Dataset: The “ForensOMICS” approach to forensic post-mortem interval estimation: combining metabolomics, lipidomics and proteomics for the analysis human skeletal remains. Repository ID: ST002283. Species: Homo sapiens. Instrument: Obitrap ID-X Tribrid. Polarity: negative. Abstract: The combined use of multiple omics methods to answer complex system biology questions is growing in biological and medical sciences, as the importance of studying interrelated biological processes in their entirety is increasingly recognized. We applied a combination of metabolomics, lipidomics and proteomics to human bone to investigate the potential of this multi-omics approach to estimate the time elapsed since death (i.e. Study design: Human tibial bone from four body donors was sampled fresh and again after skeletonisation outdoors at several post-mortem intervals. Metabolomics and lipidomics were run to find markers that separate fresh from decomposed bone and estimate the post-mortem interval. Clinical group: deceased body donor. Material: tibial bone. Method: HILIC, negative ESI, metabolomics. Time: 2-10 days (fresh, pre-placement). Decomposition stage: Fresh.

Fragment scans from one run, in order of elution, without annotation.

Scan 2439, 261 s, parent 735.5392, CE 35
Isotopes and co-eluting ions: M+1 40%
strong (>30%): 735.5388
medium (5-30%): 179.1063 199.1690 255.2316 278.9066 296.7372 471.3095 581.9885 652.2922 671.5146

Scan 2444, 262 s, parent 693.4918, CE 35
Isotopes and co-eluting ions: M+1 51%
strong (>30%): 109.0755 166.9918 171.0501 361.2415 428.8922 440.2926 449.9413 647.5300 683.5006

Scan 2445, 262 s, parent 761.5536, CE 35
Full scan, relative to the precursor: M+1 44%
strong (>30%): 761.5552
medium (5-30%): 111.0807 197.1171 199.1700 208.0570 246.9961 255.2313 281.2463 509.5188 654.6042

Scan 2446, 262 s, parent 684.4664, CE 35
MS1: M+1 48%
strong (>30%): 112.9848 506.3199 638.4222
medium (5-30%): 93.9013 182.8049 276.9883 279.1767 282.0872 477.9058 503.3798

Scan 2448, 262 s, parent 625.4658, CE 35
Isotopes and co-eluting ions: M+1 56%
strong (>30%): 120.8867 221.1540 236.1035 239.1076 252.3101 315.0604 447.1573 579.2513

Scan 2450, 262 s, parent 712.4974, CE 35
strong (>30%): 142.1509 448.4954 449.1642 622.2359

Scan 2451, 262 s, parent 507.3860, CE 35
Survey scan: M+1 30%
strong (>30%): 507.3860
medium (5-30%): 149.0964 165.0913 193.0861 461.3377 463.3780
weak (<5%): 101.0601 150.0375 210.8156 443.1505

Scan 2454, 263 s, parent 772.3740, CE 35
strong (>30%): 100.9330 115.9199 158.9747 462.2849 594.3801 726.4757
medium (5-30%): 454.0943 470.4262 594.2100 598.3259

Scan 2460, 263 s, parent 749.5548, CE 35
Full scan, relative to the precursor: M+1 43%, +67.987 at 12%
strong (>30%): 125.0964 749.5538
medium (5-30%): 236.0236 243.1218 255.2322 267.1943 511.3286 540.3216 549.1548 624.9176

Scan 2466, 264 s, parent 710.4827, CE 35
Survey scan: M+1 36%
strong (>30%): 217.2001 339.9395 502.7324 593.1926 603.4123

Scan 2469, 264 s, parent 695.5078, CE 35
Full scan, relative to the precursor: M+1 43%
strong (>30%): 89.1207 173.0170 382.8931 387.9496 394.9094 461.1375 541.0687 613.5267 652.2800 683.9515

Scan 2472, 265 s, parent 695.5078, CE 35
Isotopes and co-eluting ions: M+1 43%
strong (>30%): 173.4041
medium (5-30%): 116.1643 118.3126 124.1901 130.2523 196.5683 273.3326 355.5716

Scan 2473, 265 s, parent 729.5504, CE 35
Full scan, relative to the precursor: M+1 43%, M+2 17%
strong (>30%): 134.0954 138.0547 152.1220 176.9217 238.1396 336.2029 422.1101 451.1423 483.2798 553.2963

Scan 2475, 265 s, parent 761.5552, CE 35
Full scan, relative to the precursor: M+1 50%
strong (>30%): 761.5545
medium (5-30%): 163.1668 179.1069 197.1171 199.1693 227.1994 253.2156 281.2467 375.2012 662.4280

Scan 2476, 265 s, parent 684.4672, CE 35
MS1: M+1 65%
strong (>30%): 112.9849 506.3200 634.9391 638.4184
medium (5-30%): 88.8631 89.9887 96.0190 177.0922 247.2583 418.2999

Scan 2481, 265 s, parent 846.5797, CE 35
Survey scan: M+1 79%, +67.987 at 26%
strong (>30%): 295.2261 786.5621
medium (5-30%): 121.0729 129.8515 140.9752 173.9960 237.0558 291.7585 378.0316 443.9666

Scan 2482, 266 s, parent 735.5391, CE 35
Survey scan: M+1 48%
strong (>30%): 201.9355 371.8822 580.6493 711.4729 735.5400
medium (5-30%): 127.9482 196.8035

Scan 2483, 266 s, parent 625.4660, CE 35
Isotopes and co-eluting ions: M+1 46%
strong (>30%): 80.9876 221.1537 230.9085 236.1050 271.3390 315.0601 447.1592

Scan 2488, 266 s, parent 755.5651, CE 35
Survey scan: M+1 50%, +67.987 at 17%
strong (>30%): 100.9332 122.1323 142.0071 151.0157 169.8660 190.9827 463.1537 479.4286 502.3333 698.2528

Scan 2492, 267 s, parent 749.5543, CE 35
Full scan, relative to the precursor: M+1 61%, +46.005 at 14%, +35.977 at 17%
strong (>30%): 148.8794 197.8649 205.8370 308.1297 506.1439 749.5536
medium (5-30%): 97.0854 98.9804 123.9263 128.0361

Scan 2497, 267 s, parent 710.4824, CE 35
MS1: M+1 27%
strong (>30%): 110.1157 112.9856 202.8087 335.3569 344.2243 346.6637 417.1845 504.7956

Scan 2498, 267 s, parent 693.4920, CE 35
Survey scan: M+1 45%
strong (>30%): 154.9128 411.7430 467.5576 546.4409 629.5194 647.5297

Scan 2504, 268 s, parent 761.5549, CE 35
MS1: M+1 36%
strong (>30%): 761.5535
medium (5-30%): 161.0966 253.2166 280.6975 405.4991 424.6733 429.5110 435.1288 446.0355 574.8246

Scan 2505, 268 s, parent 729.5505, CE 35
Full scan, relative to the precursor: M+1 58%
strong (>30%): 110.0824 453.4502 455.0670 463.0159

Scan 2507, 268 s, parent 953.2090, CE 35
strong (>30%): 123.9904 135.8885 157.1354 233.2964 402.3832 435.6797 604.6634 660.5877 746.6876 801.7995

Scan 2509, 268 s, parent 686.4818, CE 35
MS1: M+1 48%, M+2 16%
strong (>30%): 112.9848 285.1796 285.2447 420.1643 454.4767 462.1015 499.0585 508.3235 640.4220 680.3455

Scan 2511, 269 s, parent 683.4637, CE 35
strong (>30%): 505.3187 637.4147
medium (5-30%): 100.9327 104.9125 158.9747 247.1617 283.3041

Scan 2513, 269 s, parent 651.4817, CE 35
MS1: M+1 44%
strong (>30%): 120.0195 174.9554 195.0760 204.2089 212.0241 373.4322 411.3503 452.8557

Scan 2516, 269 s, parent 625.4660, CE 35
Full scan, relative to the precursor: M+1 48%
strong (>30%): 158.9740 173.1246 220.1462 231.1318 236.1043 293.1755 315.0607 447.1581 457.7643 473.8675

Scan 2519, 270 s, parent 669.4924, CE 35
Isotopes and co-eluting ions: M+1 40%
strong (>30%): 95.9441 117.9888 257.1951 289.0036 314.8050 333.1458 356.0275 406.9991 433.0399

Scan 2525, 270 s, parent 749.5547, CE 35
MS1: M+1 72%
strong (>30%): 255.2324 261.1324 399.8394 410.8006 513.0217 707.7043 749.5538
medium (5-30%): 141.9911 184.1163 264.0686

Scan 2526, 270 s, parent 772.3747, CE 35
strong (>30%): 100.9329 158.9745 329.3932 385.7508 462.2836 467.8829 526.1164 594.3826 726.4818 768.9555

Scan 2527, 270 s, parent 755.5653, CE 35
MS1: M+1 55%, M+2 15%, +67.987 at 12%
strong (>30%): 94.0867 115.0105 158.9742 547.9144 685.1961 696.3229 755.5606
medium (5-30%): 88.9089 92.0728

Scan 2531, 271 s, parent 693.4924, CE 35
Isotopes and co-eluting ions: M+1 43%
strong (>30%): 173.4071
medium (5-30%): 136.3403 150.2778 152.6004 193.5287 215.4540 228.4761 293.2099 298.3903 633.4948

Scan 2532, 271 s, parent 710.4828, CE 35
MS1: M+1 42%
strong (>30%): 145.8213 315.9380 329.7114 505.6750 581.2296 619.9533 687.4503

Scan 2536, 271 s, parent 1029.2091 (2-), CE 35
strong (>30%): 173.4043
medium (5-30%): 165.0397 192.0538 210.5712 352.7763 722.3772 1072.7739 1228.0045 1538.5742 1889.0673

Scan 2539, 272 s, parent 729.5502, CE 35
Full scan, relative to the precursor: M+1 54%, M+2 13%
strong (>30%): 121.0153 123.9932 160.8805 170.9958 229.8375 255.2349 353.8960 399.8295 483.2421 680.8404

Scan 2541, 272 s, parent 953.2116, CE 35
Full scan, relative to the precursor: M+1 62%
strong (>30%): 109.0283 121.0695 123.9788 138.1674 140.0345 246.7356 284.2310 343.9146 389.7744 509.4320

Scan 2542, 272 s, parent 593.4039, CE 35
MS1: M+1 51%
strong (>30%): 86.0303 123.9173 192.1648 211.1710 296.7346 423.4026 433.9787

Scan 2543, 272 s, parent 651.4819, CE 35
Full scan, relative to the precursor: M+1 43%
strong (>30%): 91.0518 117.9845 123.8675 152.1201 154.0100 174.9555 184.9045 397.1903 436.7967 481.3055

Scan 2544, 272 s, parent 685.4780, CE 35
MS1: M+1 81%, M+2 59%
strong (>30%): 112.9847 123.9227 135.9549 169.1900 507.3205 514.8030 670.7371

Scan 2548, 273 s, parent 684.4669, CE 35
strong (>30%): 112.9847 146.9287 223.8654 281.7315 365.3175 405.0781 505.3201 506.3199 559.6017 638.4143

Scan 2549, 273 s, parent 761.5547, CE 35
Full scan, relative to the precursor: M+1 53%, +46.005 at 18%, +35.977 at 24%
strong (>30%): 761.5535
medium (5-30%): 111.0806 132.0902 141.9110 190.9475 346.0453 370.7459 398.2437 505.8052 562.0836

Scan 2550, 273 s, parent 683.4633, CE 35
strong (>30%): 505.3182 637.4158
medium (5-30%): 158.9747 228.7625 234.9535 249.2345 281.1106 458.4405 542.3643 648.4518

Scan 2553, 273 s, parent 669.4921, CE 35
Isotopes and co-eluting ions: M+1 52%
strong (>30%): 101.9411 123.9053 269.1664 300.3662 493.1792 627.8873 646.5135 664.1990

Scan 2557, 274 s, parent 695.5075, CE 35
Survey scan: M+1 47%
strong (>30%): 114.0932 123.9248 281.2475 342.0785 372.8911 376.2146 437.2954 457.0229 591.6976

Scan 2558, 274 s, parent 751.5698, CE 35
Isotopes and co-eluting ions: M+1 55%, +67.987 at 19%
strong (>30%): 97.0652 751.5651
medium (5-30%): 95.0226 125.0964 163.8727 178.0206 198.0882 250.9251 297.2420 371.9945

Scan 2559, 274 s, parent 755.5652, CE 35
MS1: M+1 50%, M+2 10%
strong (>30%): 111.1076 120.1420 125.0963 259.1145 281.2465 289.8024 532.1690 601.3317 631.8879 755.5630

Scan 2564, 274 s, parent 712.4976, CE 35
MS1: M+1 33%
strong (>30%): 123.9260 123.9371 263.8943 343.0940 355.2552 434.2151 508.1679 597.3126

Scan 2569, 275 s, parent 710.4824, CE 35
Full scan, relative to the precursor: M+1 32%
strong (>30%): 255.7986 296.9696 306.1955 308.2154 316.9051 494.8804 526.8173 558.9640 594.4406 608.1340

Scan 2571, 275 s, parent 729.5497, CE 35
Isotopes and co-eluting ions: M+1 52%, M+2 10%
strong (>30%): 120.9329 147.1728 162.8362 187.9790 272.3085 296.8199 298.3216 476.0629 502.5073

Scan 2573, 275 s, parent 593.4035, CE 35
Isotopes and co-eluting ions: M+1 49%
strong (>30%): 78.0983 101.1216 399.1957 409.8576 473.8511 531.3177

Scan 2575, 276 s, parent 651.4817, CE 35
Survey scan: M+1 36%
strong (>30%): 101.0412 112.9405 123.9604 133.0526 174.9550 251.9648

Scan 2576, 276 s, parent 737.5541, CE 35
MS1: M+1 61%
strong (>30%): 737.5539
medium (5-30%): 155.1067 199.1689 249.3002 274.3383 363.6532 365.7155 374.4301 488.7079 528.4048

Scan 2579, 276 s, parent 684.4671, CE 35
strong (>30%): 80.8953 109.8484 112.9845 143.8522 174.1451 386.6896 389.4095 446.2637 507.3214 639.4160

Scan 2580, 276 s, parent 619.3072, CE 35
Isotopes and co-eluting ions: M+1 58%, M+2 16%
strong (>30%): 100.9330 115.9200 158.9746
medium (5-30%): 102.9835 179.9838 278.9131 315.9117 549.9109 549.9695

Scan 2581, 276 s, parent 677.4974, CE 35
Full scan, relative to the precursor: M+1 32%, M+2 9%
strong (>30%): 81.8969 163.8189 173.1538 297.7297 410.5031 507.6587 637.5984

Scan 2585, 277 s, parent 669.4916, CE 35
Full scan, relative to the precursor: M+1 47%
strong (>30%): 119.8489 181.2269 258.8083 304.0392 407.3566 541.8029 546.6139 619.8928

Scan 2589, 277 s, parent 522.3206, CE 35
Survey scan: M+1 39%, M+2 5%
strong (>30%): 173.4030 173.4122
medium (5-30%): 70.7179 76.1630 79.8333 90.0445 103.6465 167.4501 174.4582 480.4254

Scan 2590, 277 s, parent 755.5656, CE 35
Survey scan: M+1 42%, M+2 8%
strong (>30%): 132.9457 142.8178 227.2594 261.8098 281.2476 360.8843 426.7855 548.1953 700.7018 743.5989

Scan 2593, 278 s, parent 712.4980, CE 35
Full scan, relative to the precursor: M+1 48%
strong (>30%): 146.9600 304.7059 451.9065 491.2666 573.0244 699.9512

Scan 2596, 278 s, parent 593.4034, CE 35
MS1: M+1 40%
strong (>30%): 123.9636 301.2080 349.7656 367.3524 417.3180 515.2162 527.3777 551.5041

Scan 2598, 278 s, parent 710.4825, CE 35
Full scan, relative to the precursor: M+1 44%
strong (>30%): 173.4063
medium (5-30%): 91.5889 102.3016 108.2049 118.1312 148.2694 194.3658 243.6476 437.6012

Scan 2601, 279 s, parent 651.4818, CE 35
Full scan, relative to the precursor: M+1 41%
strong (>30%): 105.9227 124.0267 174.9551 242.9439 510.8979

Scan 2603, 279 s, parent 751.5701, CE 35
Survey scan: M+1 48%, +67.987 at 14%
strong (>30%): 751.5684
medium (5-30%): 97.0653 209.0350 251.2647 255.2319 297.2433 471.3298 495.2647 623.0767 742.4703

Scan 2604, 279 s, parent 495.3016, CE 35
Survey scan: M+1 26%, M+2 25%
strong (>30%): 151.8963 198.1065 380.3349 389.3446 391.0981 391.7987 425.3231 449.1458 459.1736

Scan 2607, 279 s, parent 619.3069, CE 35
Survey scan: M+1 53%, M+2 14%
strong (>30%): 100.9330 115.9200 158.9746
medium (5-30%): 573.3466
weak (<5%): 177.9900 217.9867 225.9442

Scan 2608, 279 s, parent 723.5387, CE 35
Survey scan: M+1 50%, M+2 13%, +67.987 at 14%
strong (>30%): 723.5456
medium (5-30%): 125.0970 167.1080 199.1700 255.2322 333.1483 415.4603 456.9107 533.2078 644.2340

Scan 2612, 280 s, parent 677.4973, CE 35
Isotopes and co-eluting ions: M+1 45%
strong (>30%): 106.1390 186.0224 207.7929 253.2158 289.1067 309.6683 503.9265 517.4966 590.7800 631.3093

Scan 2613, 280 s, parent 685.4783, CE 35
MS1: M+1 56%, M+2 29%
strong (>30%): 84.9963 112.0692 112.9849 207.8517 294.8924 334.3177 507.3174 616.2770 635.1976 639.4175

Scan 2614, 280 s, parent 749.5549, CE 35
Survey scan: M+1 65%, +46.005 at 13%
strong (>30%): 749.5545
medium (5-30%): 97.0653 116.1190 125.0963 125.1390 126.9102 194.0211 281.2475 485.3081 605.0650

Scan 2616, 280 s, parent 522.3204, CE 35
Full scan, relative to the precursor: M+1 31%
strong (>30%): 105.0267 123.9498 124.1235 185.1380 216.2396 276.9533 280.9014 305.9394 414.4752

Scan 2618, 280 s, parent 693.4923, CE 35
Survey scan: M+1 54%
strong (>30%): 153.1154 182.8647 211.8676 229.1317 445.1224 629.5172 645.7213 647.5294

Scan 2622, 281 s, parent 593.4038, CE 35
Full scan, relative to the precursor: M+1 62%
strong (>30%): 92.0583 103.0088 116.0524 121.0044 123.9551 172.0029 246.7935 308.9293 436.0272 555.2240

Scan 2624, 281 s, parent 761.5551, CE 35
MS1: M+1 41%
strong (>30%): 761.5541
medium (5-30%): 112.9850 179.1066 197.1172 199.1690 227.2006 253.2163 281.2477 307.9902 525.3417

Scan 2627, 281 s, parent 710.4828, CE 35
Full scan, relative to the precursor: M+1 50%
strong (>30%): 173.4074
medium (5-30%): 104.7502 150.3947 228.4767 241.6576 246.8084 305.4250 482.2081 500.5016

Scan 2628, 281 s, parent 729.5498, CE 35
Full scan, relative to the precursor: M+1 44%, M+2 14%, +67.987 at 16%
strong (>30%): 173.4012 173.4109
medium (5-30%): 99.4547 155.3879 202.9486 347.9198 522.1536

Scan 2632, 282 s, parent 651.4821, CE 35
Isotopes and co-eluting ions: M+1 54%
strong (>30%): 168.8433 174.9550 195.9912 225.7394 635.6986 644.1849

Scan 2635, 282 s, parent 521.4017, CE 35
strong (>30%): 521.4016
medium (5-30%): 112.9850 248.8987 248.9593 316.8853 316.9464 384.8732 406.8646
weak (<5%): 210.8123 251.2664

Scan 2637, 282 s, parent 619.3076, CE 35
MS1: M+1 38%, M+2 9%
strong (>30%): 100.9330 115.9200 158.9747
medium (5-30%): 109.9970 278.9134 468.0041 543.9697 573.3491

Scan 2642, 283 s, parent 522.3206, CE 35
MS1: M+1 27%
strong (>30%): 89.0275 128.8986 279.2701 317.1291 319.2164 356.3904

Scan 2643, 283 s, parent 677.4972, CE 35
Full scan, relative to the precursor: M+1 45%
strong (>30%): 173.4042
medium (5-30%): 115.7688 118.2525 138.7483 139.3035 179.0877 197.6846 262.0369 611.2079

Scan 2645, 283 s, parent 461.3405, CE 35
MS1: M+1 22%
strong (>30%): 461.3405
medium (5-30%): 68.0539 123.9564 168.2147 181.8321 189.8601 259.8129 301.9055 459.4093

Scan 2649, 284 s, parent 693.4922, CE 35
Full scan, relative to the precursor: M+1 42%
strong (>30%): 120.8314 130.0501 281.2476 336.0472 354.7060 535.6663 613.6890 647.5355

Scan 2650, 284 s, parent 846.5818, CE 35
strong (>30%): 283.2623 295.2264 786.5620
medium (5-30%): 180.1391 195.1842 202.1829 238.0629 258.3056 481.9519 543.2470

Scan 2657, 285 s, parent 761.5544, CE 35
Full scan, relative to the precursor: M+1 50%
strong (>30%): 761.5545
medium (5-30%): 179.1067 197.1171 199.1694 227.2005 253.2160 255.2319 281.2478 345.1880 525.3409

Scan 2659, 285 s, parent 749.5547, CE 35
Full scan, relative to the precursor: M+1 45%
strong (>30%): 749.5546
medium (5-30%): 123.8470 167.1068 170.8707 179.0388 185.1173 486.7826 501.7260 673.9693

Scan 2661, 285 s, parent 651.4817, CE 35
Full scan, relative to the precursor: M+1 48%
strong (>30%): 174.9553 211.0767 225.2257 352.3534 399.3643 438.1875 471.5741 487.6593 555.7205

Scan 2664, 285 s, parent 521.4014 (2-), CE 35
strong (>30%): 521.4011
medium (5-30%): 112.9848 173.4034 173.4124 248.8981 248.9590 316.8852 384.8729
weak (<5%): 316.9461 406.8644

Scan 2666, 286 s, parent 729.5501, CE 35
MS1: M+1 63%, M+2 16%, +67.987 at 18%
strong (>30%): 126.1114 131.8539 194.0636 393.9133

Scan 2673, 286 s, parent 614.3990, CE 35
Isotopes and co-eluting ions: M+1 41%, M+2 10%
strong (>30%): 320.3455 392.4408 502.7523 551.5202 563.4769

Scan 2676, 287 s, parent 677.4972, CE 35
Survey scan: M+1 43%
strong (>30%): 117.8781 145.8714 222.7820 253.0146 344.4092 374.9727

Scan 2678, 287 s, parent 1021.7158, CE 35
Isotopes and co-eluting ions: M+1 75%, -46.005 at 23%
strong (>30%): 106.9998 132.0126 146.0943 204.8864 205.1317 222.2601 251.7990 281.2464 612.9452 906.6844

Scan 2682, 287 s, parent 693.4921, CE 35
strong (>30%): 102.9772 178.9411 188.9218 226.9943 292.2185 416.6516 418.1804 452.2296 647.3354 647.5288

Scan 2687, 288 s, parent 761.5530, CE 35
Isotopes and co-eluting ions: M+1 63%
strong (>30%): 701.5220 761.5542
medium (5-30%): 168.0422 179.1069 197.1171 225.1840 227.1997 255.2311 381.7973 553.3707

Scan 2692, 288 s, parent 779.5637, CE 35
strong (>30%): 125.0964 187.0964 255.2316 297.2421 499.3629 541.3737
medium (5-30%): 243.1227 261.1331 279.2314 512.5237

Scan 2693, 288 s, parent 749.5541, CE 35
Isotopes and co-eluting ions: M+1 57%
strong (>30%): 749.5536
medium (5-30%): 123.8734 126.1020 255.2310 257.2783 303.0797 341.3538 345.8749 420.9662 433.8312

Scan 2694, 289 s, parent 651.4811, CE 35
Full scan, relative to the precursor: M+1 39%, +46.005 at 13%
strong (>30%): 88.9716 142.9588 174.9552 184.2097 218.1782 327.3866 331.1310 332.8908 335.7203

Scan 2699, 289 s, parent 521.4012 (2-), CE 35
strong (>30%): 521.4009
medium (5-30%): 112.9848 173.4011 173.4108 248.8985 248.9594 316.8857
weak (<5%): 338.8772 384.8730 406.8638

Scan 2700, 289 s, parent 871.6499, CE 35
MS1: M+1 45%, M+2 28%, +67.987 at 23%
strong (>30%): 811.6321
medium (5-30%): 168.0423 205.2317 327.1043 380.3708 459.8023 613.5914 645.9971 836.9675 839.9153
